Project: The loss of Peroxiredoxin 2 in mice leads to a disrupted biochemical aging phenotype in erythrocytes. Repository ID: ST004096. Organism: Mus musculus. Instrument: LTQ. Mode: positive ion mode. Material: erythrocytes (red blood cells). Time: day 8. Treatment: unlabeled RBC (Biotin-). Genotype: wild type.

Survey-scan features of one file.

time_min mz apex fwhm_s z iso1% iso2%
1.88 166.1 4.4e5 2 1 15 -
1.94 195.9 1.0e5 42 - - -
1.95 436.1 7.4e4 3 1 20 13
1.98 226.0 1.4e5 2 1 13 -
1.98 212.0 1.0e5 9 - - -
2.04 220.1 3.3e5 2 1 11 -
2.07 205.1 7.6e4 2 1 23 -
2.21 210.1 1.5e7 2 1 12 2
2.21 419.0 7.5e5 2 1 34 7
2.24 298.1 1.4e5 2 1 18 10
2.24 205.1 1.1e5 2 - - -
2.26 270.1 1.5e5 1 1 13 -
2.30 130.2 6.9e5 8 1 10 -
2.40 445.1 7.8e4 2 1 34 12
2.44 445.1 8.4e4 2 1 22 7
2.45 468.1 8.2e4 2 1 17 13
2.48 114.1 3.5e5 2 1 10 -
2.50 314.1 1.5e5 2 1 17 5
2.58 197.0 1.4e5 2 - - -
2.59 261.1 9.0e4 2 1 18 -
2.60 169.1 4.2e5 2 - - -
2.60 191.1 1.1e5 2 - - -
2.60 170.1 1.1e5 2 - - -
2.60 168.2 9.2e4 2 - - -
2.60 394.4 7.5e4 14 - - -
2.62 185.1 9.1e6 2 1 9 1
2.62 368.8 2.0e6 2 1 21 3
2.62 202.0 1.4e6 2 1 10 -
2.62 368.0 5.8e5 2 - - -
2.62 207.1 5.1e5 2 1 12 -
2.62 201.3 4.7e5 2 - - -
2.62 390.9 3.9e5 2 1 22 5
2.62 385.6 2.2e5 2 - - -
2.62 390.2 1.5e5 2 - - -
2.62 457.1 1.2e5 2 1 41 18
2.62 606.0 1.2e5 2 1 39 16
2.70 358.1 1.5e5 2 1 16 4
2.74 200.0 3.9e7 2 1 10 -
2.74 202.0 1.2e7 2 1 10 1
2.74 398.7 4.9e5 2 1 28 -
